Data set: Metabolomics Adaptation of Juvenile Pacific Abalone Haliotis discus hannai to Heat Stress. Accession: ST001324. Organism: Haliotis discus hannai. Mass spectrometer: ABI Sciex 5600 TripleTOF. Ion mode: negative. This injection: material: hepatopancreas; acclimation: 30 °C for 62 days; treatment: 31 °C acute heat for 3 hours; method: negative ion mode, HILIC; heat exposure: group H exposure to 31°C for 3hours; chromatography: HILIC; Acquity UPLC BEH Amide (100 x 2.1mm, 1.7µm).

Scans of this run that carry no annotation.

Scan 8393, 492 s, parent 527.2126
467.326 100
465.317 33
449.312 33
352.163 29
341.244 29
337.196 29
331.101 29
323.034 29
303.088 29
296.155 29
293.072 29
271.070 33
267.172 29
246.025 29
236.999 29
227.088 29
217.008 29
182.030 29
175.019 33
145.094 29
139.108 29
131.079 29
128.035 29
101.028 29
99.044 29
96.967 29
61.989 67
59.014 67

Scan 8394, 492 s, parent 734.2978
674.204 100
669.455 86
629.678 100
592.987 86
583.057 86
576.688 86
572.249 86
560.214 86
558.143 86
527.297 86
501.064 86
487.989 86
467.296 86
461.029 86
449.294 86
412.129 86
385.149 86
336.095 86
334.150 86
319.123 86
314.135 86
304.104 100
303.083 86
290.169 86
254.046 86
220.080 86
173.102 86
145.018 86

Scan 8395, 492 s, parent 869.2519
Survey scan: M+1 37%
847.778 43
842.177 43
839.313 43
809.779 43
809.148 50
782.170 43
778.558 43
776.074 43
754.433 43
749.062 50
745.163 43
742.721 43
731.003 43
729.248 43
716.229 43
711.150 43
699.234 43
693.172 43
674.639 43
673.854 43
651.115 43
629.206 43
623.189 43
422.137 43
335.109 43
256.095 43
255.105 100
61.987 43

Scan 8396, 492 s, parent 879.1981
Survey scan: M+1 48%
870.279 50
869.209 100
861.207 50
817.166 50
794.769 43
792.010 43
791.742 43
789.280 43
789.154 43
788.719 43
781.180 43
762.172 43
759.378 43
758.994 50
758.247 43
755.240 43
753.190 43
744.181 43
740.873 43
729.514 43
727.163 43
721.282 43
720.965 43
425.067 43
369.200 43
366.137 43
335.066 50
87.007 43

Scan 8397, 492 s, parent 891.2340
891.240 100
882.810 12
879.131 25
831.186 12
831.064 12
829.242 12
828.255 12
801.773 11
800.214 11
799.717 11
799.324 11
799.189 11
788.108 11
783.015 11
780.720 11
776.008 11
771.372 11
771.149 12
770.295 11
770.049 12
769.199 12
768.217 11
711.101 12
666.219 12
504.170 25
341.164 12
255.100 12
173.106 25

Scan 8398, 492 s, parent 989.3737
945.446 16
929.183 32
911.279 48
902.776 16
891.315 16
891.185 16
869.363 16
869.193 16
827.277 93
809.284 32
791.224 32
767.259 100
749.254 16
737.224 48
707.228 32
665.211 64
647.222 16
629.192 16
605.201 16
587.173 16
545.169 16
504.114 16
503.158 64
485.165 16
425.128 16
341.112 16
323.102 16
227.103 16

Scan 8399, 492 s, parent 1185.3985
1176.818 50
1155.162 50
1125.272 50
1124.575 50
1114.930 43
1107.159 43
1103.926 50
1098.288 43
1095.905 43
1095.277 43
1094.812 43
1094.412 50
1075.397 43
1074.941 43
1074.300 43
1065.365 43
1056.850 43
1009.371 50
989.327 100
911.287 50
827.261 50
767.236 50
707.213 43
684.383 43
674.248 43
665.200 50
173.106 50
87.075 43

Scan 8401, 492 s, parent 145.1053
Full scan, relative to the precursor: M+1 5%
81.036 29
62.950 29
62.048 29
60.995 67
56.998 100
45.001 29
43.021 29
42.001 67

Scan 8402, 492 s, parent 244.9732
208.936 50
201.035 21
199.093 21
185.113 21
166.984 100
157.085 21
154.991 21
153.017 21
148.968 75
138.940 21
136.933 21
130.088 21
126.080 21
120.942 21
117.077 21
116.948 21
114.023 21
112.073 21
108.043 21
99.070 21
96.007 21
82.971 21
81.038 21
79.960 21
72.991 21
69.035 21
59.017 50

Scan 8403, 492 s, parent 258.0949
240.120 3
214.142 3
197.953 3
196.136 3
179.982 7
178.983 3
170.153 10
166.991 3
156.064 3
155.138 3
144.065 3
131.090 10
130.086 31
127.043 7
112.079 7
101.064 3
100.086 3
87.009 3
85.026 3
84.055 10
83.049 100
82.043 3
81.034 10
80.056 3
68.017 3
61.990 10
59.014 3
42.004 7

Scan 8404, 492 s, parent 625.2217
612.681 100
565.007 100
461.065 100
460.956 86
456.937 86
434.954 86
369.025 86
368.032 86
367.194 86
351.173 86
343.137 86
297.152 100
277.121 86
266.162 86
257.163 86
198.976 86
179.058 86
173.102 100
172.991 100
172.024 86
131.098 86
130.086 100
127.043 86
126.058 86
119.040 86
83.051 100
82.069 86
81.032 86

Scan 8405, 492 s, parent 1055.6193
1025.333 100
1011.212 86
1010.238 86
1008.363 86
1007.800 86
1007.131 86
1006.155 86
1000.875 86
998.320 86
996.274 86
995.521 86
995.326 100
994.115 86
973.715 86
968.709 86
964.585 86
963.158 86
958.793 86
881.808 100
785.305 86
773.305 86
724.126 86
670.684 86
625.183 86
469.166 86
386.168 86
369.184 86
59.012 86

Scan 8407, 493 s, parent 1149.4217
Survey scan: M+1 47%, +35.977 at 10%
1114.437 37
1059.346 18
1054.353 18
1029.270 18
1017.312 91
1008.358 18
1003.228 18
989.327 100
989.172 18
987.357 18
957.262 18
939.256 18
929.286 37
911.287 37
897.295 18
869.292 37
855.270 37
827.281 91
825.249 18
809.268 37
767.240 37
737.224 18
707.202 37
665.233 37
629.188 18
545.159 18
503.152 18
425.105 18

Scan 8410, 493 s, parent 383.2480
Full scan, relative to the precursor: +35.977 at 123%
365.226 67
347.202 33
339.191 33
301.026 33
255.044 29
248.066 33
242.189 29
242.058 29
239.083 29
235.036 29
234.191 29
233.097 29
232.921 29
232.045 29
227.077 29
224.171 33
203.025 67
174.991 100
173.098 33
159.013 33
157.006 67
134.048 67
124.989 33
103.003 33
83.044 33
81.036 33
61.991 67
59.020 29

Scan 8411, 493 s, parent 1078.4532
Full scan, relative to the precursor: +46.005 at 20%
1069.396 25
1058.614 25
1048.798 25
1042.958 25
1018.657 25
1018.374 25
996.377 25
991.282 25
981.497 21
978.470 21
977.600 21
977.328 21
975.123 21
974.878 21
973.882 21
973.711 21
967.826 25
960.813 21
958.667 21
958.228 25
893.313 100
891.915 25
731.265 100
366.147 50
364.123 50
335.107 25
170.043 25
161.045 25

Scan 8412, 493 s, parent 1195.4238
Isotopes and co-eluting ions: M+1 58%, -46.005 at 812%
1186.344 50
1175.647 50
1173.480 50
1155.401 43
1151.864 43
1147.247 50
1145.767 43
1141.020 43
1137.586 43
1136.970 43
1136.345 43
1135.781 50
1135.402 100
1135.218 50
1134.976 43
1133.641 43
1133.395 43
1132.993 43
1129.264 43
1126.102 43
1118.382 43
1117.306 43
1110.861 43
1108.333 50
1105.836 43
1084.407 50
1075.171 50
78.963 43

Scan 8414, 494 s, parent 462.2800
426.300 8
402.036 2
399.254 4
384.094 2
372.058 2
361.171 2
345.244 2
342.110 2
341.141 2
340.062 2
333.145 2
324.114 2
319.988 2
319.066 2
311.166 2
306.058 2
298.115 2
288.112 2
280.160 2
263.047 2
236.098 2
217.045 2
194.036 2
188.081 2
124.012 2
61.989 100
60.016 4
59.014 7

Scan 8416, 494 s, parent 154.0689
93.046 67
81.052 29
79.954 29
78.958 29
57.979 29
41.998 100

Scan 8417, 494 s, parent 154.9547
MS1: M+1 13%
76.969 9
59.014 100

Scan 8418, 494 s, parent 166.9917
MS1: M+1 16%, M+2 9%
164.971 6
148.976 100
138.947 6
133.947 6
130.963 7
125.863 6
123.046 6
121.086 6
120.941 90
119.931 6
104.945 6
94.984 6
86.996 6
81.037 6
78.957 6
76.968 27
75.964 6
68.995 13
60.975 6
59.016 20

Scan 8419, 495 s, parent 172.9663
154.944 15
136.935 64
131.084 100
78.959 5
76.969 10
41.014 7

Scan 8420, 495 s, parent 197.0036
182.063 8
178.985 60
161.879 9
160.977 9
158.040 8
154.942 9
153.130 8
136.933 9
136.009 9
135.013 8
131.084 18
120.935 9
119.018 36
116.927 8
101.059 9
94.984 18
84.040 9
78.958 9
76.972 27
75.970 8
75.004 8
60.017 8
59.016 100

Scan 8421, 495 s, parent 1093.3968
1034.006 33
1033.319 100
1031.369 33
999.912 29
997.745 29
997.297 33
973.989 33
973.278 33
941.084 33
931.272 33
930.303 67
913.237 33
872.308 29
870.276 29
869.293 33
848.426 29
830.268 29
827.848 29
646.073 29
255.107 33
195.093 29
167.046 29
142.047 29
131.077 29
109.031 29
86.991 29
61.989 29
59.014 33

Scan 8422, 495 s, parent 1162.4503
1132.427 100
1102.266 86
1101.309 86
1100.312 86
1093.330 100
1091.853 86
1086.330 86
1076.214 86
1072.198 86
1066.715 86
1061.329 86
1024.115 100
989.236 100
964.447 86
943.474 86
935.759 86
932.293 86
913.245 86
912.562 86
870.305 86
665.194 100
637.706 86
525.148 86
255.101 86
143.991 86
133.095 86
56.021 86
55.025 86

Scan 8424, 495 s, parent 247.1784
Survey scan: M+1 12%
173.126 20
168.980 8
150.967 12
148.963 3
141.095 3
139.086 3
137.937 3
128.081 3
127.041 4
124.075 3
123.073 3
122.941 3
116.930 3
115.038 3
111.079 8
109.012 3
105.068 3
100.923 3
99.043 3
96.970 4
87.005 4
85.029 3
83.053 3
72.996 4
69.032 3
60.997 3
59.014 100
57.033 3

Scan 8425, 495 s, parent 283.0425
222.990 16
201.137 16
201.035 32
157.034 48
156.016 14
153.130 32
151.035 14
145.049 16
143.059 16
141.089 14
137.083 14
131.080 14
128.033 14
121.074 14
114.055 14
108.999 14
107.049 14
98.022 14
96.959 32
87.008 14
81.041 14
78.958 32
76.972 14
61.989 32
59.012 100
57.973 16
57.037 16
41.998 16

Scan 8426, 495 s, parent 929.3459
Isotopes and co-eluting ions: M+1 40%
920.312 4
912.298 8
911.301 34
899.368 4
890.322 4
869.765 4
869.284 100
827.269 12
809.176 4
787.241 4
769.274 4
749.224 4
747.064 4
707.210 8
665.201 8
647.184 4
605.181 4
551.227 4
503.158 4
485.150 8
383.117 4
341.110 4
323.102 8
283.249 4
179.054 8
173.102 8
154.055 4
141.009 4

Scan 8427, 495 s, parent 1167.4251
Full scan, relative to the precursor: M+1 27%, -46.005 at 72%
1149.353 50
1128.835 43
1125.872 43
1122.004 43
1120.569 43
1110.782 50
1107.450 50
1107.216 50
1101.434 43
1099.500 43
1095.882 43
1095.101 43
1089.968 43
1088.363 43
1085.116 43
1080.418 43
1076.310 43
1076.209 43
1073.376 43
1068.156 43
1065.159 50
1061.837 43
1058.720 43
929.287 50
911.284 50
872.274 43
869.260 100
83.049 43

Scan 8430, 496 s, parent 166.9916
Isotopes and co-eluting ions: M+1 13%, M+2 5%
152.047 4
151.011 5
148.973 37
146.952 4
138.949 5
138.064 4
137.945 4
136.935 5
135.924 4
130.965 5
120.944 100
119.940 5
94.044 4
87.969 4
86.990 4
82.974 4
76.973 16
59.011 4
51.024 4
50.005 4
42.000 5

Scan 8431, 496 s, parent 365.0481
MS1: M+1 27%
327.225 33
286.910 33
227.099 33
203.097 29
201.027 100
197.082 29
195.083 29
191.051 29
185.086 33
176.962 29
157.033 29
153.090 29
148.973 33
147.010 33
145.103 29
132.062 29
129.018 29
127.073 29
115.074 29
109.066 29
96.044 29
91.958 29
87.009 29
83.052 67
80.969 29
60.994 29
59.016 67
41.999 29

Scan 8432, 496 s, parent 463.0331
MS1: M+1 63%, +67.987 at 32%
427.133 33
325.142 29
320.969 29
313.102 29
311.190 29
233.033 29
223.026 33
218.022 29
217.006 100
211.128 29
203.115 29
201.024 100
195.069 29
176.043 29
173.013 33
165.039 33
159.080 29
156.044 29
154.062 29
138.060 29
137.027 29
119.017 29
111.049 29
107.049 29
103.038 29
94.030 29
78.917 33
61.990 33

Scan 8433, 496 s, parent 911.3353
871.747 50
841.897 50
827.294 50
810.280 43
805.244 43
802.650 43
802.216 43
791.726 43
791.090 50
788.270 43
764.864 50
749.255 50
737.232 50
707.243 50
665.215 100
605.170 100
545.162 100
485.153 50
467.129 50
459.211 50
383.095 50
341.115 50
339.168 43
142.023 43
141.009 43
124.008 43
113.020 43
105.021 43

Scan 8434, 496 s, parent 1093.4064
1075.232 25
1063.898 25
1033.269 50
1002.851 21
998.850 21
998.694 21
998.312 21
997.322 50
996.311 21
973.234 100
913.224 25
911.517 25
911.246 25
869.318 25
827.269 25
815.156 21
790.857 21
777.019 21
651.757 21
575.157 21
571.130 21
485.140 25
383.109 21
381.112 21
145.054 21
127.041 21
101.025 25
70.104 21

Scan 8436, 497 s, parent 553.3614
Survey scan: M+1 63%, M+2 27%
553.357 100
491.336 43
488.167 43
432.856 43
406.225 43
379.205 43
306.993 43
275.107 43
272.071 43
240.123 43
236.133 43
228.091 43
203.107 43
175.031 43
160.062 43
116.073 43
59.014 43

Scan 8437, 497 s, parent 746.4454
716.385 100
710.477 43
702.107 43
700.187 43
698.400 43
686.768 43
686.400 50
599.026 43
586.970 43
564.981 43
553.357 50
551.039 43
504.092 43
490.990 43
431.042 43
409.100 43
243.142 43
227.105 43
172.061 43
141.025 43
59.012 43

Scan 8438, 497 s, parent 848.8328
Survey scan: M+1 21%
839.774 100
774.287 43
770.901 43
762.247 43
761.724 43
759.147 43
749.367 43
746.423 100
729.189 50
728.995 43
716.404 43
703.038 43
701.753 43
698.563 43
668.369 43
664.469 43
661.101 43
624.260 43
585.224 43
519.140 43
503.212 43
480.962 43
397.237 43
369.177 43
350.989 43
337.099 43
255.112 43
113.019 43

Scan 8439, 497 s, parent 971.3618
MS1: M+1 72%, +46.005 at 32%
911.272 100
881.234 43
873.350 43
872.429 43
862.173 43
847.824 43
833.721 43
827.270 100
807.215 43
803.315 43
786.441 43
758.345 43
749.263 100
743.592 43
723.115 43
715.178 43
707.214 50
665.208 50
650.969 43
641.188 43
549.032 43
503.140 43
485.150 43
374.997 43
259.845 43
255.105 43
243.128 43
118.099 43

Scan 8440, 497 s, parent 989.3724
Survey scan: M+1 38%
971.320 6
953.302 6
945.245 6
929.305 18
911.280 45
899.276 6
869.265 24
833.786 5
832.192 5
827.270 100
824.362 6
767.241 24
749.251 29
707.222 24
665.201 98
647.173 6
605.185 45
587.212 6
575.164 6
545.163 6
503.149 24
485.141 32
443.129 18
383.106 6
341.102 18
323.090 6
173.099 6
141.020 6

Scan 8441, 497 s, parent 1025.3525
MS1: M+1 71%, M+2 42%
989.315 75
965.302 25
965.141 25
929.322 25
911.251 25
869.252 25
827.286 100
781.032 21
779.646 21
767.245 21
749.182 25
709.234 21
707.218 21
667.784 21
665.219 50
663.115 21
616.043 21
605.212 21
554.770 21
545.173 21
505.194 21
503.149 25
485.166 21
440.730 21
255.096 25
248.110 21
202.075 21
161.040 25

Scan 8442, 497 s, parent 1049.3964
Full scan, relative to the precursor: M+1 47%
1025.411 3
1025.285 3
989.307 100
988.321 3
971.333 6
956.268 3
929.296 9
928.298 3
918.600 3
915.060 3
912.286 3
911.314 9
905.731 3
899.276 3
899.146 3
895.959 3
887.314 3
869.285 9
827.258 45
767.280 6
749.244 6
707.222 6
665.226 12
664.871 3
605.209 6
503.137 3
485.147 9
99.005 3

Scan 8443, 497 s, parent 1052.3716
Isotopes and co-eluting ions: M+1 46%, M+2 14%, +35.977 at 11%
1021.850 25
992.585 25
992.306 75
991.292 25
990.310 75
989.298 100
931.628 25
930.277 25
929.300 25
912.299 25
911.280 25
869.289 25
830.280 50
828.293 25
827.266 75
768.238 25
749.232 25
665.172 25
590.178 21
513.723 21
505.163 21
486.169 21
485.153 25
342.131 21
214.103 21
173.115 21
161.045 21
127.043 21

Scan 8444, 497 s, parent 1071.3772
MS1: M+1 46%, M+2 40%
1052.275 25
1023.315 25
1011.312 100
992.310 25
990.297 25
989.298 25
980.253 25
951.286 25
950.233 25
891.233 50
890.696 21
873.421 21
872.113 21
850.793 21
849.241 50
828.244 21
771.213 21
770.273 21
749.221 21
733.004 21
729.200 100
687.166 25
486.154 21
268.036 21
258.079 21
256.094 21
117.017 21
60.994 21

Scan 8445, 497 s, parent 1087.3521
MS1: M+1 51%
1077.875 86
1057.606 86
1042.796 86
1027.280 86
1025.695 86
1011.231 86
1009.061 86
1006.362 86
982.362 86
967.255 86
966.700 86
951.255 86
935.664 86
907.204 100
901.646 86
899.698 86
891.241 86
871.201 86
865.213 100
805.173 100
774.256 86
729.181 86
567.151 86
471.461 86
342.191 86
258.083 86
229.130 86
173.108 86

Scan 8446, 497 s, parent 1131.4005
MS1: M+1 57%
1113.811 29
1113.304 33
1112.995 29
1100.340 29
1087.307 29
1073.588 29
1071.310 33
1012.228 29
1011.294 100
999.672 29
959.421 29
954.683 29
951.277 33
951.164 29
949.726 29
918.200 29
891.270 67
886.289 29
849.224 33
811.858 29
789.254 29
783.307 29
729.208 29
680.867 29
677.077 29
580.231 33
182.047 29
83.012 29

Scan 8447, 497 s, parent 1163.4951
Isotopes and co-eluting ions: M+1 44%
1128.671 29
1116.054 29
1114.819 29
1103.465 29
1101.501 29
1071.292 29
1070.156 29
1063.679 29
1052.867 29
1043.813 29
1041.240 33
1038.426 29
1032.547 29
1013.337 29
991.699 29
989.329 100
988.728 29
987.769 29
981.450 29
891.270 29
886.519 29
869.298 29
827.266 33
596.384 29
567.221 29
508.228 29
213.078 29
49.911 29

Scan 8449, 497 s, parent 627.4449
567.415 34
565.362 34
536.180 34
529.136 34
385.252 28
375.179 28
348.012 28
343.242 28
336.044 28
298.186 28
293.056 28
277.042 28
271.161 28
270.072 28
267.073 28
257.156 66
240.051 28
228.098 28
178.087 28
175.032 28
159.002 28
143.986 28
129.063 28
127.045 28
126.112 28
114.996 28
61.989 100
59.019 34

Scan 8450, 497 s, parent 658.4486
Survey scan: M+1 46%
627.354 9
598.359 9
596.442 16
595.341 9
538.809 7
538.333 7
538.193 7
525.186 7
524.095 7
520.819 7
516.910 7
298.994 9
255.110 7
223.047 7
217.052 7
189.038 7
173.101 9
166.055 16
160.032 7
145.096 7
141.010 7
131.077 7
116.970 7
115.038 7
101.025 7
89.023 7
61.987 100
45.994 9

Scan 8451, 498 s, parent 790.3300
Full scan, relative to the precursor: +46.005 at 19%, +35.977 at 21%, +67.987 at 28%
772.275 34
760.355 34
759.329 34
670.773 28
670.030 66
669.194 28
652.734 28
652.307 28
651.410 28
650.234 28
649.721 28
647.978 28
639.084 28
632.991 28
630.201 28
609.087 28
562.172 100
552.207 28
523.343 28
323.085 28
268.036 34
264.021 28
231.042 66
227.097 34
173.106 34
166.010 34
159.022 34
141.027 34

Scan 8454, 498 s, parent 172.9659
154.946 27
136.938 100
131.082 87
114.061 2
112.087 2
83.058 2
78.958 5
76.972 21
58.040 3
41.013 6

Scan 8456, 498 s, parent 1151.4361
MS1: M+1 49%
1121.294 16
1091.380 33
1073.344 33
1052.179 14
1045.225 14
1034.137 14
1031.319 33
1031.143 16
1029.893 14
1028.554 16
1025.235 14
1022.070 14
1017.268 14
1016.189 14
1009.958 14
1009.181 14
991.283 16
989.324 100
971.306 16
929.304 66
911.280 16
899.310 16
869.306 16
827.278 33
809.269 16
707.225 16
665.179 16
173.100 16

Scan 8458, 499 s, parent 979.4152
949.336 9
919.712 9
919.337 100
917.284 14
901.304 14
899.297 9
876.201 9
859.814 9
829.268 26
828.272 9
828.155 5
827.282 18
805.998 5
804.598 5
799.262 5
799.055 5
791.126 5
787.289 5
785.275 9
773.071 5
767.222 5
759.026 5
699.310 5
665.201 9
593.203 5
161.045 14
141.012 9
113.023 9
